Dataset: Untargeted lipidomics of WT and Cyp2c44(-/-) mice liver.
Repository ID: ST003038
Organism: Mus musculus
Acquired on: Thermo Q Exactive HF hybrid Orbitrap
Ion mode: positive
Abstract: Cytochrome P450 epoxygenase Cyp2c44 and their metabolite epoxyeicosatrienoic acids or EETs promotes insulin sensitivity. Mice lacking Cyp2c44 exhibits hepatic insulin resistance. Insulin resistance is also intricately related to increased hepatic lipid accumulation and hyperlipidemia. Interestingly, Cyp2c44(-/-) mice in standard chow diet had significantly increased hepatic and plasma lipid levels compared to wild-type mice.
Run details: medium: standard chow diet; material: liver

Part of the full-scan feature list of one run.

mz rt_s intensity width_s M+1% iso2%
834.5299 441 3.5e6 6 49 -
864.5764 441 2.9e6 8 56 -
812.5425 441 1.8e6 7 40 -
926.6110 441 1.7e6 4 - -
506.3386 442 8.7e6 4 33 -
788.5456 442 7.6e6 4 48 -
782.5339 442 6.0e6 9 46 -
489.3120 442 5.5e6 4 34 -
463.3776 442 4.6e6 5 31 -
846.5657 442 4.2e6 6 52 -
688.4639 442 3.7e6 4 40 -
566.4182 442 3.5e6 4 32 -
584.4520 442 3.2e6 7 40 -
898.5817 442 2.4e6 5 52 -
572.4535 442 1.4e6 5 - -
702.4803 442 1.1e6 5 - -
834.5864 442 4.3e6 6 49 -
804.5554 442 2.2e6 5 52 -
666.5308 442 2.0e6 8 38 -
802.5563 442 1.5e6 7 48 -
570.4383 442 9.8e5 10 - -
796.5129 443 5.6e6 7 50 -
510.4513 443 3.8e6 4 38 -
756.5560 443 3.5e6 5 47 -
780.5565 443 2.1e6 5 43 -
889.4996 443 2.1e6 5 58 -
590.4495 443 1.9e6 27 22 -
412.3415 443 1.7e6 3 - -
664.5152 443 1.2e6 14 - -
513.4298 443 1.1e6 4 - -
545.3974 444 8.7e6 4 31 -
528.4978 444 4.1e6 11 33 -
526.4093 444 3.6e6 4 36 -
849.5091 444 2.7e6 6 53 -
758.5343 444 2.3e6 8 - -
686.4846 444 2.1e6 6 - -
496.4356 444 1.6e6 4 - -
540.4486 444 1.6e6 3 - -
221.1319 444 1.5e6 4 - -
557.3997 444 1.2e6 3 - -
415.3350 444 1.2e6 3 - -
221.1388 444 1.1e6 4 - -
435.4190 445 6.7e6 5 33 -
784.5496 445 4.4e6 6 - -
494.3597 445 2.2e6 5 27 -
639.5014 445 1.8e6 20 - -
668.5823 445 9.6e5 25 - -
778.5031 446 5.9e6 5 48 -
605.4400 446 3.5e6 22 - -
519.4399 446 3.0e6 3 - -
468.4039 446 1.8e6 4 - -
536.4664 446 1.7e6 3 - -
598.5404 446 1.5e6 24 - -
435.3462 446 1.4e6 4 - -
510.3693 446 1.3e6 4 - -
856.5329 446 1.1e6 4 - -
358.3135 446 1.0e6 3 - -
559.3544 446 9.2e5 3 - -
423.3462 446 5.2e6 3 - -
312.3258 446 4.7e6 4 - -
874.5818 446 4.1e6 7 52 22
391.3203 446 1.4e6 6 - -
748.5137 446 1.0e6 9 - -
456.3674 447 7.8e6 4 30 -
840.5749 447 6.1e6 18 54 -
622.5043 447 4.7e6 8 - -
341.3049 447 2.6e6 4 - -
698.4551 447 2.4e6 3 48 -
299.2579 447 2.2e6 4 - -
804.5176 447 2.2e6 4 52 -
439.3412 447 2.1e6 4 - -
868.6052 447 1.2e6 20 - -
854.4982 448 3.4e6 4 45 -
347.1850 448 1.7e6 9 - -
822.5317 448 1.4e6 7 - -
522.3914 448 1.0e6 3 - -
496.3755 449 5.5e6 4 30 -
858.5864 449 4.9e6 7 - -
804.5573 449 2.4e6 4 59 -
682.5262 449 2.2e6 3 35 -
568.5289 449 2.2e6 9 38 -
465.4294 449 1.9e6 5 - -
542.5135 449 1.2e6 10 - -
714.5049 449 9.5e5 8 - -
800.5790 450 8.8e6 14 45 -
638.4990 450 4.2e6 14 - -
856.5734 450 3.5e6 6 45 -
507.4765 450 3.3e6 5 36 -
505.4606 450 2.8e6 7 34 -
441.2970 450 1.5e6 8 - -
839.5632 451 8.3e6 9 - -
854.6528 451 3.1e6 4 65 -
361.2735 451 2.9e6 4 - -
810.5296 451 2.7e6 8 48 -
780.5562 451 2.3e6 4 - -
406.3888 451 2.2e6 4 - -
666.4946 451 2.1e6 19 - -
936.5821 451 1.9e6 6 67 -
843.5210 451 1.7e6 4 - -
832.5348 451 1.7e6 5 58 -
457.2704 451 1.3e6 6 45 -
214.0894 451 1.2e6 104 - -
836.5853 451 1.2e6 8 60 -
594.5454 451 1.0e6 6 - -
864.5249 451 9.9e5 12 - -
436.3408 451 9.6e5 3 - -
930.5711 451 9.6e5 9 - -
410.3625 451 8.7e6 4 29 -
484.4716 451 5.0e6 4 37 -
467.4453 451 2.3e6 5 - -
460.3177 451 1.2e6 4 - -
387.2896 451 1.2e6 4 - -
454.3884 452 9.0e6 4 34 -
470.3832 452 6.6e6 5 31 -
554.5141 452 3.9e6 6 36 -
468.3500 452 3.4e6 4 - -
882.5864 452 3.1e6 6 57 18
419.3485 452 2.8e6 5 24 -
537.4875 452 1.8e6 6 38 -
754.5045 452 1.3e6 8 - -
854.5538 452 1.2e6 8 48 -
702.4801 452 1.1e6 9 - -
825.5474 452 1.0e6 11 - -
585.4302 453 7.0e6 4 33 -
555.4408 453 6.0e6 19 37 -
826.5423 453 3.7e6 4 50 -
620.4533 453 3.3e6 24 34 -
901.5450 453 2.3e6 4 - -
880.5708 453 2.1e6 5 53 -
906.5712 453 2.1e6 13 54 -
816.5391 453 1.2e6 4 - -
902.5809 453 1.1e6 12 - -
778.2324 453 1.1e6 3 - -
799.5327 453 9.2e5 10 - -
762.5080 454 6.0e6 4 47 -
559.4141 454 5.7e6 3 33 -
589.4460 454 4.5e6 37 - -
812.5429 454 2.1e6 4 61 -
776.2336 454 1.9e6 3 - -
608.5608 454 1.5e6 8 37 -
536.4663 454 1.4e6 3 - -
684.5418 454 1.1e6 7 - -
594.4728 454 9.5e5 7 - -
539.4451 455 9.6e6 5 39 -
337.2735 455 8.1e6 4 21 -
830.4979 455 5.9e6 4 48 -
819.5188 455 5.6e6 4 44 -
841.5027 455 1.2e6 6 - -
801.5095 455 1.1e6 4 - -
565.4628 455 1.1e6 10 - -
606.4481 456 6.8e6 5 39 -
758.5347 456 5.2e6 5 45 14
312.3260 456 2.8e6 4 - -
788.5219 456 2.4e6 5 45 -
870.5498 456 2.3e6 7 50 21
301.2161 456 2.3e6 13 25 -
209.1534 456 1.3e6 8 - -
782.5328 457 6.9e6 7 45 -
784.5503 457 4.9e6 11 49 -
756.5195 457 3.8e6 9 50 -
638.5710 457 2.0e6 23 41 -
698.4861 457 1.4e6 11 - -
794.5345 457 1.0e6 8 - -
413.8012 457 2.4e6 4 55 -
426.8090 457 2.3e6 5 53 -
990.6437 457 1.0e6 6 - -
667.4983 457 9.8e5 18 - -
668.5104 458 4.6e6 11 40 -
590.4783 458 3.9e6 11 40 -
640.4146 458 3.7e6 4 44 -
623.3873 458 2.2e6 3 - -
480.2775 458 1.8e6 3 - -
498.2878 458 1.7e6 3 - -
452.3729 459 5.0e6 4 32 -
431.3152 459 4.8e6 9 32 -
636.4844 459 2.7e6 12 36 -
444.3232 459 2.5e6 4 - -
407.3515 459 2.2e6 5 - -
668.4742 459 1.7e6 25 47 -
770.5347 459 1.7e6 10 64 -
936.5821 459 1.5e6 6 50 -
670.4534 459 1.4e6 8 64 -
698.5379 459 1.3e6 10 61 -
563.5039 459 1.1e6 10 - -
684.5045 459 1.1e6 9 - -
682.5986 459 1.0e6 27 - -
696.6141 459 1.0e6 31 - -
679.4912 459 9.1e5 5 - -
886.5603 460 9.1e6 5 58 -
666.5312 460 7.6e6 5 41 -
786.5654 460 7.4e6 5 49 -
659.3909 460 7.0e6 5 39 13
668.5464 460 6.6e6 9 44 -
629.4401 460 5.6e6 5 39 -
642.5308 460 4.8e6 11 48 -
640.5147 460 4.6e6 6 43 -
441.2969 460 3.5e6 4 - -
498.4871 460 2.9e6 4 - -
627.4244 460 2.7e6 5 - -
730.5023 460 2.6e6 5 40 -
